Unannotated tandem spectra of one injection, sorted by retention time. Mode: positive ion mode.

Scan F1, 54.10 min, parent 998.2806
large, over 20% | 355.0683 / 429.1474 / 430.1376 / 504.0362 / 963.1996 / 964.2637
small, up to 20% | 281.0593 / 281.8297 / 340.9728 / 356.0438 / 371.1799 / 416.0750 / 445.0226 / 503.2036

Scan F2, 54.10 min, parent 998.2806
large, over 20% | 281.0055 / 355.0819 / 429.1243 / 503.1709 / 963.2679
small, up to 20% | 267.0280 / 341.0679 / 371.1033 / 445.3147 / 519.2111 / 741.4359 / 960.8978 / 962.1403

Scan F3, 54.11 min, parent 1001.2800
large, over 20% | 965.5752 / 966.3611
small, up to 20% | 340.9349 / 342.9774 / 355.0543 / 356.0919 / 372.2226 / 373.1655 / 429.0901 / 430.1570 / 431.1528 / 504.1224 / 505.2000 / 506.1538

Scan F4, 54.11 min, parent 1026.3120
large, over 20% | 281.0311 / 341.0048 / 355.0938 / 371.1031 / 429.0836 / 445.2084 / 503.1386 / 963.2329
small, up to 20% | 249.0214 / 265.1118 / 266.9795 / 325.1031 / 519.1188 / 725.2844

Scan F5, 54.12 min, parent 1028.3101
large, over 20% | 281.0289 / 341.0382 / 355.0906 / 356.1580 / 371.1596 / 429.0833 / 430.1555 / 431.1868 / 445.1933 / 503.1873 / 504.2787 / 505.1782 / 964.7069 / 965.3564

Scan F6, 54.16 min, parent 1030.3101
large, over 20% | 281.0472 / 341.0473 / 343.0976 / 356.0787 / 357.1734 / 430.1953 / 431.2060 / 432.2364 / 433.1495 / 447.2544 / 503.2535 / 505.2076 / 507.1116 / 967.0967

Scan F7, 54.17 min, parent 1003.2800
large, over 20% | 431.1730 / 505.1353 / 967.6108 / 968.2734
small, up to 20% | 282.0058 / 356.1673 / 357.1869 / 371.8669 / 430.0988 / 432.2076 / 433.1808 / 447.2741 / 506.1821 / 507.1422

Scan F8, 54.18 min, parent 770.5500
large, over 20% | 629.5563
small, up to 20% | 183.9589 / 627.6118 / 628.6133

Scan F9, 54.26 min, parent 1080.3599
large, over 20% | 466.1615 / 472.2529 / 503.1967 / 796.5498 / 861.8237 / 1006.0402 / 1019.8666 / 1035.9712 / 1061.9709 / 1063.0116 / 1063.8878
small, up to 20% | 632.6085 / 641.8258 / 824.0240

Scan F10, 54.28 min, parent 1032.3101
large, over 20% | 283.1342 / 340.9984 / 343.2377 / 357.1608 / 371.1254 / 372.1251 / 373.2545 / 432.1368 / 433.2930 / 434.2154 / 446.9740 / 509.2223 / 968.3903 / 969.3796

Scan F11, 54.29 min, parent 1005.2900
large, over 20% | 1004.4515 / 1005.3341

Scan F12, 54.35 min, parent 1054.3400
large, over 20% | 341.0173 / 355.0746 / 419.2477 / 429.0909 / 503.0810 / 577.6943 / 747.9041 / 798.5997 / 992.8817 / 1018.8062 / 1035.9436 / 1037.0134
small, up to 20% | 797.7626 / 995.5322

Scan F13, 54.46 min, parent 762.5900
large, over 20% | 184.0494 / 184.9944
small, up to 20% | 186.0485

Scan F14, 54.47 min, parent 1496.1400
large, over 20% | 734.6233 / 735.6160 / 736.6016 / 760.6732 / 761.6262 / 762.6302
small, up to 20% | 748.6434 / 749.6902 / 750.7502 / 774.6451 / 775.6313 / 776.6708 / 944.6393 / 1437.2004

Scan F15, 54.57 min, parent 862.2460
large, over 20% | 183.9614 / 340.9834 / 355.0353 / 371.0327 / 429.0645 / 445.1215 / 802.6259
small, up to 20% | 266.9598 / 281.0560 / 519.1825 / 655.6326 / 677.6692 / 843.8878 / 844.7301

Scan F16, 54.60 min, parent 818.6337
large, over 20% | 677.5938 / 760.6327
small, up to 20% | 183.9868 / 633.6620 / 759.6089 / 775.6415 / 800.7549

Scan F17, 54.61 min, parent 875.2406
large, over 20% | 184.0448 / 222.0010 / 292.2166 / 504.3113 / 505.4069 / 575.5952 / 618.5032 / 690.7350 / 814.0308 / 814.7529 / 815.7324 / 816.5929 / 856.7327 / 857.7604

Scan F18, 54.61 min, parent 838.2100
large, over 20% | 184.0459 / 357.0307 / 371.0696 / 372.0800 / 373.0709 / 431.0717 / 432.2062 / 446.2015 / 447.1022 / 448.1275 / 449.1023 / 652.4420 / 653.6245 / 756.6689

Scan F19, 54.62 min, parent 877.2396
large, over 20% | 300.0451 / 478.3728 / 504.4393 / 505.4360 / 560.3159 / 561.4220 / 577.7579 / 620.3853 / 816.7231 / 817.6465 / 834.4417 / 842.3983 / 858.8281 / 859.7704

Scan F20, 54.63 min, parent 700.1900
large, over 20% | 236.9988 / 364.2321
small, up to 20% | 206.9944 / 311.0453 / 337.2597 / 355.0333 / 385.0695 / 575.4892 / 682.5954

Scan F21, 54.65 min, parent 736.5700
large, over 20% | 184.0302 / 184.9862
small, up to 20% | 186.0124

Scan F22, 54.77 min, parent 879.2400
large, over 20% | 302.1238 / 355.3396 / 425.4248 / 478.4460 / 504.5193 / 505.4084 / 638.5095 / 797.8136 / 815.8075 / 818.5623 / 819.5081 / 834.6611 / 860.6920 / 861.8363

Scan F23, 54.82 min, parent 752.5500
large, over 20% | 363.3046 / 364.2679 / 389.3394 / 390.2694 / 611.5792 / 734.6228
small, up to 20% | 365.2409 / 366.2584 / 388.3671 / 391.2514 / 392.2960

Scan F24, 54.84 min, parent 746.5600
large, over 20% | 605.5771
small, up to 20% | 183.9948 / 577.5539 / 603.5864 / 604.6472 / 703.4882

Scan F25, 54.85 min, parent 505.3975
large, over 20% | 281.0576 / 281.9768 / 283.0956 / 417.1121 / 445.3163 / 460.1154 / 487.4458 / 489.0949
small, up to 20% | 291.1811 / 341.1529 / 447.2233 / 470.5228 / 486.7104 / 488.3631

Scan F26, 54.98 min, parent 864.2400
large, over 20% | 184.0544 / 283.3068 / 341.0373 / 355.0955 / 357.1474 / 371.1690 / 373.1227 / 429.1966 / 445.2004 / 447.2905 / 782.7386 / 805.6929 / 846.6208
small, up to 20% | 815.3917

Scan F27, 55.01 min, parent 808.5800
large, over 20% | 146.9811 / 184.0723 / 603.5312 / 625.5130 / 749.5054
small, up to 20% | 808.5784

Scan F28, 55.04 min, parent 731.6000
large, over 20% | 184.0367
small, up to 20% | 491.2689 / 633.6392 / 713.6167

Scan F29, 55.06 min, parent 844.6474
large, over 20% | 659.7128 / 703.6240 / 785.6361 / 826.6687
small, up to 20% | 183.9981 / 603.8550 / 605.6365 / 685.4977 / 702.6128 / 782.8339 / 784.4305 / 786.7178 / 801.5878 / 808.6663

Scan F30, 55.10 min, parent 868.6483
large, over 20% | 683.6666 / 783.6151 / 809.5629 / 810.7188 / 850.6748
small, up to 20% | 184.1654 / 684.3817 / 727.7563 / 756.6515 / 757.7062 / 784.7159 / 808.5504 / 832.7197 / 851.4907

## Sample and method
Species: Mus musculus
Acquired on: LTQ Orbitrap Velos
Material: lung
Time: 1 days
Method: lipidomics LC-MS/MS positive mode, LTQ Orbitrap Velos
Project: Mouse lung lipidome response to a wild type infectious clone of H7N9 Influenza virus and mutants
